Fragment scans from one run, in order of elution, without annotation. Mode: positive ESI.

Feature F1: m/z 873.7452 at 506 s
strong (>30%): 815.6937
medium (5-30%): 184.0730 873.7462

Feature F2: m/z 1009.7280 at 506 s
strong (>30%): 815.6950
medium (5-30%): 184.0731 1009.7240
weak (<5%): 797.6810

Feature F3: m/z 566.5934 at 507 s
strong (>30%): 566.5970
medium (5-30%): 59.0633 195.0340 371.0546 372.0598 476.3119 531.5165 549.5289
weak (<5%): 196.0394 548.5374

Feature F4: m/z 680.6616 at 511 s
strong (>30%): 680.6624
medium (5-30%): 59.0634 381.2992 409.3310 547.4681 575.4996 663.4499
weak (<5%): 383.3141 435.3462 604.6033

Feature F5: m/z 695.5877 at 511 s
strong (>30%): 580.5348 695.5926
medium (5-30%): 59.0634 632.6003 632.6229 650.6351 654.3140
weak (<5%): 265.2701 604.5989 631.6509

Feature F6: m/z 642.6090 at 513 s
strong (>30%): 607.5507
medium (5-30%): 313.2706 339.2879 340.2914 341.3002 342.3063 343.3088 369.3343 537.4855 625.5701

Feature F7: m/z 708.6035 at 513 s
strong (>30%): 708.6113
medium (5-30%): 59.0638 264.2677 663.4522 667.2258
weak (<5%): 607.3779 631.6110 632.5939 663.4809 667.3237

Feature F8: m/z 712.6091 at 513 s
strong (>30%): 677.5671 712.6018
medium (5-30%): 267.2675 339.2926 411.2990 413.3340 605.5438 694.5447 695.5828
weak (<5%): 341.3092

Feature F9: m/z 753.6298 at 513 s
strong (>30%): 753.6274
medium (5-30%): 59.0647 630.6325 685.5378
weak (<5%): 59.0713 671.5569 671.6263

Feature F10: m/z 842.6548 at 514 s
strong (>30%): 184.0732 195.0358
medium (5-30%): 116.9685 784.5827 824.7177
weak (<5%): 152.9878 185.0730 630.6233 648.5245 824.6870

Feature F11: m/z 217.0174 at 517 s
strong (>30%): 217.0189
medium (5-30%): 155.0704 173.0825 175.9837
weak (<5%): 55.0557 83.0492 98.9780 101.0607 111.0440 115.9677

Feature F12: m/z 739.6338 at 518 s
strong (>30%): 739.6242
medium (5-30%): 59.0629 282.2800 369.3431 370.3509 522.4516 556.5057 606.6082 722.6214
weak (<5%): 680.4920

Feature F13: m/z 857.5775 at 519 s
strong (>30%): 195.0350 762.5021 839.7047 857.5755
medium (5-30%): 184.0718 645.6385 774.5565 792.5426 810.5737 840.6570

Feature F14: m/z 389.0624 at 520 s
strong (>30%): 195.0360
medium (5-30%): 116.9681 371.0533 389.0622
weak (<5%): 134.9782 152.9892 329.0064

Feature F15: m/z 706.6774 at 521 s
strong (>30%): 706.6770
medium (5-30%): 59.0629 407.3158 409.3294 433.3282 435.3434 547.4711 573.4833 601.5161 689.5711

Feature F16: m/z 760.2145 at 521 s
strong (>30%): 184.0733 760.2223
medium (5-30%): 281.0487 283.0507 341.0129 343.0091 357.0775 371.0554 372.0553 505.1071

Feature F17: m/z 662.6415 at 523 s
strong (>30%): 644.6282
medium (5-30%): 264.2681 278.2830 626.6113 662.6368
weak (<5%): 266.2831 282.2786 296.2993 614.6178 658.6007

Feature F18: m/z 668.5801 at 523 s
strong (>30%): 650.6369
medium (5-30%): 264.2675 282.2771 300.2898 395.3125 563.5007 632.6270 633.5742 668.5777
weak (<5%): 368.3850

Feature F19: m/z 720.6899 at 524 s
strong (>30%): 720.6926
medium (5-30%): 59.0634 579.5337
weak (<5%): 184.0757 369.3500 633.6273 644.6467 661.6185 662.6326 702.6891

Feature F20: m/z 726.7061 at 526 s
strong (>30%): 523.4631 709.6139 726.6984
medium (5-30%): 59.0630 165.0914 453.3649 495.4384 668.6038 685.4283 691.5759

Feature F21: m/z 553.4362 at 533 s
strong (>30%): 553.4335
medium (5-30%): 119.0911 177.1696 183.1097 267.2104 337.2490 535.3927 536.5886
weak (<5%): 109.0995 143.0887

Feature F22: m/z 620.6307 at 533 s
strong (>30%): 620.6284
medium (5-30%): 266.2842 354.3710 602.6184
weak (<5%): 284.2972 525.2191 537.2462 555.2684 603.5825 618.6572

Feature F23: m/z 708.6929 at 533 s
strong (>30%): 708.6871
medium (5-30%): 59.0631 409.3328 411.3458 437.3594 463.3714 547.4703 575.4981
weak (<5%): 632.6284 690.6788

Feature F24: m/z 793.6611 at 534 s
strong (>30%): 793.6628
medium (5-30%): 687.5473
weak (<5%): 59.0636 129.0611 129.0998 184.0703 494.3823 733.6362 734.5261 735.5576

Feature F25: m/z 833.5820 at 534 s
strong (>30%): 195.0349
medium (5-30%): 184.0712 534.4230 560.4413 576.4983 650.5195 773.5663 774.5012 774.5467 774.5781

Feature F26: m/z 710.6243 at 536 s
strong (>30%): 710.6160
medium (5-30%): 59.0634 410.3347 411.3391 412.3481 413.3522 436.3484 437.3517 576.5005 577.5071

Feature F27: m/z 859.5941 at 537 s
strong (>30%): 195.0354 859.5994
medium (5-30%): 116.9679
weak (<5%): 184.0756 560.4306 586.4509 588.4791 672.6199 764.4943 842.6765

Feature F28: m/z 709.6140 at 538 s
strong (>30%): 59.0631 411.3432 412.3463 435.3441 436.3459 576.5034
medium (5-30%): 409.3287 410.3321 575.4978 604.5339

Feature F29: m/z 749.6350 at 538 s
strong (>30%): 749.6306
medium (5-30%): 59.0632 264.2660 632.6273 650.6391
weak (<5%): 282.2740 432.3492 433.3484 602.6198 614.6331

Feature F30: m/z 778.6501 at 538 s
strong (>30%): 575.4987 778.6486
medium (5-30%): 547.4678 549.4852 743.6119
weak (<5%): 505.3875 519.4402 577.5184 672.6238 761.6221

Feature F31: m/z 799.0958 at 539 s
strong (>30%): 217.0170 411.0438
medium (5-30%): 587.0517 605.0723 799.0938
weak (<5%): 184.0721 575.4948 633.6315 694.6073 781.0858

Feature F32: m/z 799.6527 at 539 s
strong (>30%): 799.6551
medium (5-30%): 184.0728 217.0206 411.0429
weak (<5%): 59.0632 412.0456 605.0626 606.0714 695.6054 740.4575

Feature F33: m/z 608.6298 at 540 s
strong (>30%): 590.6186 608.6316
medium (5-30%): 268.2990 286.3141 340.3576
weak (<5%): 591.5520 591.5768

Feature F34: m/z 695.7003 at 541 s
strong (>30%): 264.2682 580.5336 632.6292 650.6363
medium (5-30%): 282.2772 614.6187 660.5935 695.7088
weak (<5%): 252.2681 602.6190

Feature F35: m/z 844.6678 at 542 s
strong (>30%): 195.0353 844.6674
medium (5-30%): 184.0733 786.5942
weak (<5%): 116.9686 134.9776 632.6307 650.6460 785.5512 827.6838

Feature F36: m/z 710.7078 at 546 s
strong (>30%): 710.7073
medium (5-30%): 59.0633 647.6498
weak (<5%): 436.3393 550.4890 551.4962 652.6504 665.6451 665.6666 675.4371

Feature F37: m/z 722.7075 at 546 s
strong (>30%): 722.7077
medium (5-30%): 59.0633 425.3621 547.4701 705.4926
weak (<5%): 369.3481 423.3440 477.3921 589.5126 704.6882

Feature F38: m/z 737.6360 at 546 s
strong (>30%): 737.6298
medium (5-30%): 59.0631 577.5020 578.5060 720.5209 720.5793
weak (<5%): 432.2836 439.3796 463.3646 579.5452

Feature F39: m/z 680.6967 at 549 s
strong (>30%): 607.3855 663.4502 680.6980
medium (5-30%): 59.0629 369.3504 439.2000 495.2636 551.3260 645.5629
weak (<5%): 662.6605

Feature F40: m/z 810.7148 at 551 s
strong (>30%): 184.0727 523.4708 537.4468 565.4800 810.7107
medium (5-30%): 489.3893 551.4982 623.4969 627.5316 793.6772

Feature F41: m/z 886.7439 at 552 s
strong (>30%): 886.7427
medium (5-30%): 573.4865 587.4636 589.4796 591.4945 599.4996 601.5164 613.4797 869.7184
weak (<5%): 575.4998

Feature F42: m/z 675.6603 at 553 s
strong (>30%): 360.3514 640.6256
medium (5-30%): 675.6618
weak (<5%): 658.6357

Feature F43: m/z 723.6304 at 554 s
strong (>30%): 723.6326
medium (5-30%): 59.0621 424.3477 449.3577 450.3614 522.4471 550.4849 563.4991 564.5004 578.5144

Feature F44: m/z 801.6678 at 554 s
strong (>30%): 801.6675
medium (5-30%): 59.0629 184.0725
weak (<5%): 219.1742 681.6211 697.5854 741.6331 783.6650 784.6349

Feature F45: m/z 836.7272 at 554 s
strong (>30%): 563.4635 836.7272
medium (5-30%): 523.4677 537.4469 549.4829 565.4797 577.5137 591.4940 819.7039
weak (<5%): 521.4557

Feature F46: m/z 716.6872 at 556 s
strong (>30%): 59.0634 716.6868
weak (<5%): 714.3823

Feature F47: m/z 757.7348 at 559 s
strong (>30%): 697.5827 757.7377
medium (5-30%): 100.1132 184.0733 337.2416 338.2439 355.2520 356.2585 696.5670 697.6287

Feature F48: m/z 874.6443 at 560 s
strong (>30%): 217.0170 680.6171 874.6462
weak (<5%): 195.0328 575.5079 577.4835 589.4765 601.5174 797.5670 857.7299

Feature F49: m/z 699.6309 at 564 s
strong (>30%): 699.6296
medium (5-30%): 59.0633 360.3499 425.3606 426.3731 523.4645 566.5186 601.5111 640.6312
weak (<5%): 640.6072

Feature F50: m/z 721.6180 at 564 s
strong (>30%): 721.6205
medium (5-30%): 59.0640 580.5415 686.6063
weak (<5%): 184.0740 382.3560 580.5165 686.6382 703.4839 704.5950

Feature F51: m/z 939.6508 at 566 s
strong (>30%): 195.0368 939.6429
medium (5-30%): 594.5066 618.5141 624.4954 639.4871 666.5154 904.7581 922.7438 922.7584

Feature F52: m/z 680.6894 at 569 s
strong (>30%): 369.3486 663.4497
medium (5-30%): 277.2170 295.2241 495.2660 551.3269 607.3816 662.6760 663.5654 680.6793

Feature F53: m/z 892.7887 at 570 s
strong (>30%): 857.7475 892.7828
medium (5-30%): 575.4991 577.5120 592.4982 593.5035 601.5115 603.5298 619.5131
weak (<5%): 875.7631

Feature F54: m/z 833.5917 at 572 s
strong (>30%): 195.0361 833.5887
medium (5-30%): 522.4619 523.4718 524.4811 550.4822 602.5113 604.5285
weak (<5%): 521.4526 576.4955

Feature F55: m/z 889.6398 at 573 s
strong (>30%): 195.0351 575.5005 576.5000 589.4753 590.4757 592.4985 616.5015 872.7371
medium (5-30%): 591.4943 602.5079

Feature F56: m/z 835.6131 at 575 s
strong (>30%): 575.4990 576.5027 604.5327 835.6092
medium (5-30%): 548.4696 550.4885 603.5294 818.6924
weak (<5%): 547.4634 549.4833

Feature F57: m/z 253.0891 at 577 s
strong (>30%): 59.0633 116.9682 195.0353
medium (5-30%): 134.9782 253.0883
weak (<5%): 88.9370 114.9503 152.9888

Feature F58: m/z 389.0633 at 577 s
strong (>30%): 195.0360
medium (5-30%): 116.9681 371.0536 389.0642
weak (<5%): 134.9784 152.9884 329.0074

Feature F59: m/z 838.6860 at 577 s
strong (>30%): 838.6855
medium (5-30%): 493.4208 551.5008 565.4213 565.4799 577.5140 623.4976
weak (<5%): 549.4821 599.5026 821.6634

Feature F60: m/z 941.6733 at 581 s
strong (>30%): 195.0347
medium (5-30%): 596.4666 617.5186 924.7101
weak (<5%): 116.9673 603.5171 619.5131 620.4636 924.7455 924.7716

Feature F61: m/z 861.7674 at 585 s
strong (>30%): 549.4843 550.4875 844.7034
medium (5-30%): 313.2729 551.5015 552.5031 575.5020 576.5005 577.5146 578.5176

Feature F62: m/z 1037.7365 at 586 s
strong (>30%): 195.0362 1037.7263
medium (5-30%): 116.9665 237.0836 619.5334 821.6595
weak (<5%): 577.5268 597.5051 599.4939 847.6629

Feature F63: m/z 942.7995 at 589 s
strong (>30%): 597.4828 621.4825 623.4982 925.7214
medium (5-30%): 269.2257 335.2581 337.2715 645.4827 647.4981
weak (<5%): 203.1804

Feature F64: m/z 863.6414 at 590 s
strong (>30%): 863.6463
medium (5-30%): 576.5071 604.5331
weak (<5%): 550.5025 551.4965 552.5004 575.4981 578.5043 603.5272 846.7151

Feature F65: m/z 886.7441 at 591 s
strong (>30%): 575.4990 577.5148 886.7418
medium (5-30%): 869.7154
weak (<5%): 313.2732 573.4817 599.4985 603.5278 613.4785 851.7072

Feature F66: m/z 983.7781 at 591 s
strong (>30%): 983.7712
medium (5-30%): 59.0644 789.6193 797.6511 898.6786 901.6864 923.6279 923.6680
weak (<5%): 195.0340 821.6614

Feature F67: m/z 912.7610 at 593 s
strong (>30%): 601.5158 603.5308 912.7595
medium (5-30%): 577.5157 625.5118 895.7297
weak (<5%): 575.4978 599.4970 613.4765 877.7280

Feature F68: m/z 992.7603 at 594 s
strong (>30%): 798.6613 992.7618
medium (5-30%): 217.0190 647.4908 671.4980 797.6626
weak (<5%): 361.2697 647.5178 673.5183 975.7162

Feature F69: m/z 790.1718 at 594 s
strong (>30%): 184.0727 493.4300 517.4186 519.4359 523.4680 551.4980 575.5106 772.7501 772.7631 773.6609

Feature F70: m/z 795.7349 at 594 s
strong (>30%): 496.4383 497.4401 498.4467 521.4429 522.4504 523.4587 549.4749 550.4785 577.5054 578.5106

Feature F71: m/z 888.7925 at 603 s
strong (>30%): 577.5150
medium (5-30%): 871.7274
weak (<5%): 313.2722 575.4974 579.5323 589.4778 601.5100 603.5281 615.4923 853.7189

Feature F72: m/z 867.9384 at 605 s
strong (>30%): 564.7950 578.5114 579.5229 580.5227 809.5674
medium (5-30%): 523.4707 551.4840 565.7892 837.6982 850.7121

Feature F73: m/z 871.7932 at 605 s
strong (>30%): 572.4722 573.4836 574.4864 575.4987 576.5016 597.4836 598.4870 599.4995 600.5020 854.7230

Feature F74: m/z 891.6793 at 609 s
strong (>30%): 891.6774
medium (5-30%): 575.4990 576.5037 577.5170 578.5182 603.5320 604.5336
weak (<5%): 88.0764 618.5100 874.7422

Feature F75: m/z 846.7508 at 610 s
strong (>30%): 547.4659 549.4816 573.4813 575.4966 601.5123 829.7203 846.7441
medium (5-30%): 263.2365 603.5287 844.0290

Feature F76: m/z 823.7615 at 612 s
strong (>30%): 523.4611 524.4669 525.4750 526.4771 548.4729 549.4758 550.4803 551.4904 577.5059 578.5093

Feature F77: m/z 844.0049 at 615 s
strong (>30%): 523.4672 535.4574 537.4797 549.4860 563.4882 563.5065 577.5156
medium (5-30%): 509.4601 565.4961 575.5031

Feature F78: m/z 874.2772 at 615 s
strong (>30%): 575.4986 576.5024 577.5079 600.5031
medium (5-30%): 573.4848 574.4886 599.4996 601.5093 602.5191 856.7403

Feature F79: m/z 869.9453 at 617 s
strong (>30%): 523.4697 549.4843 550.4878 552.5146 572.5741 573.4739 597.4874 598.5875 811.6096 852.7910

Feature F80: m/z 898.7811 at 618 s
strong (>30%): 575.4982 599.4965 601.5117 603.5276 625.5135 881.7487 898.7738
medium (5-30%): 339.2881 627.5291 863.7402

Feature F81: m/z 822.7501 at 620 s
strong (>30%): 523.4673 549.4823 551.4993 577.5130 822.7452
medium (5-30%): 805.7223
weak (<5%): 239.2373 265.2530 521.4538 820.1066

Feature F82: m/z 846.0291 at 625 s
strong (>30%): 369.3542 549.4803 573.4888
medium (5-30%): 161.1325 233.2200 550.4951 577.5350 787.6136 787.6669 828.7941

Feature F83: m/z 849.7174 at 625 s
strong (>30%): 549.4838 550.4867 551.4991 552.5022 575.4984 576.5016 577.5145 578.5171 604.5348
medium (5-30%): 603.5315

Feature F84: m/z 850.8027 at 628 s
strong (>30%): 550.4888 551.4942 552.5044 553.5071 576.5043 577.5079 579.5224
medium (5-30%): 549.4836 575.5004 578.5193

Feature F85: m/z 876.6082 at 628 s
strong (>30%): 575.5003 576.5032 577.5078 578.5183 579.5217 601.5165 602.5190 603.5219
medium (5-30%): 605.5372 859.7595

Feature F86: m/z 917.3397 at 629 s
strong (>30%): 612.8820 613.8894 917.3379
medium (5-30%): 611.8765 614.8917
weak (<5%): 610.8967 914.3942

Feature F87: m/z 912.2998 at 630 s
strong (>30%): 912.3079
medium (5-30%): 591.5292 603.5276 607.8500 608.8567 609.8620 610.8698 611.8768 612.8810 894.8582

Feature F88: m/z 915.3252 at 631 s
strong (>30%): 610.8684 611.8755 915.3262
medium (5-30%): 612.8810 613.8876
weak (<5%): 59.0637 609.8601 614.8865 896.8669

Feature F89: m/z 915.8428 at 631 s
strong (>30%): 59.0640 611.8759 612.8812 613.8849
medium (5-30%): 610.8674 897.8702
weak (<5%): 593.5385 614.8884 898.7827 912.8535

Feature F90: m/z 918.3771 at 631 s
strong (>30%): 613.8875
medium (5-30%): 612.8819 614.8923
weak (<5%): 611.8958

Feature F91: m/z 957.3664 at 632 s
strong (>30%): 957.3563
medium (5-30%): 59.0633 100.1134
weak (<5%): 603.5096 894.8656 921.8923 939.8076 939.8909 940.7802 940.8170

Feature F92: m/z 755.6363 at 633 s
strong (>30%): 369.3553 755.6360
medium (5-30%): 59.0633 367.3280 510.4646
weak (<5%): 205.1999 247.2410 259.2411 482.4668 496.4402

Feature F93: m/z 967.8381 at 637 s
strong (>30%): 967.8337
medium (5-30%): 882.7496
weak (<5%): 59.0634 552.5028 577.5104 578.5200 605.5471 625.5205 907.7006 950.6935

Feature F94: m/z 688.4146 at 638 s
strong (>30%): 369.3490
medium (5-30%): 415.2430

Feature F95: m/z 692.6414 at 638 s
strong (>30%): 369.3506 370.3544 371.3574
weak (<5%): 147.1165 148.1216 161.1323 162.1357 243.2120 244.2134 675.5946

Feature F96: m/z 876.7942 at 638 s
strong (>30%): 575.4988 577.5129 603.5283 876.7913
medium (5-30%): 265.2517 579.0895 579.5266 605.5396 859.7692 873.9798

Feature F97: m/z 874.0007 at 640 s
strong (>30%): 574.4977 574.5966 575.4927 576.5004 577.5186 599.4962 600.4957 600.5962 601.5148
medium (5-30%): 603.5356

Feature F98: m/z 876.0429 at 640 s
strong (>30%): 577.5154 603.5309
medium (5-30%): 575.4985 579.5284
weak (<5%): 265.2516 576.5032 578.5187 602.5189 605.5475 859.7710

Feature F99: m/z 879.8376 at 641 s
strong (>30%): 578.5185 579.5230 580.5261 604.5351 605.5380 606.5417
medium (5-30%): 577.5112 581.5361 603.5308 862.7792

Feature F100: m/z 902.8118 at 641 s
strong (>30%): 601.5138 603.5282 605.5433 902.8073
medium (5-30%): 575.4995 577.5153 629.5459 885.7838
weak (<5%): 265.2521 899.9083

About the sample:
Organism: Homo sapiens
Method: positive mode
Clinical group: no significant arthralgia, stayed on therapy
Time: 3 months
Material: serum
Treatment: aromatase inhibitor therapy
Project: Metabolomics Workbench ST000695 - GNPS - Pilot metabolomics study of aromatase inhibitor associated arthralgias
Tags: Metabolomics Workbench, ST000695, MS analysis
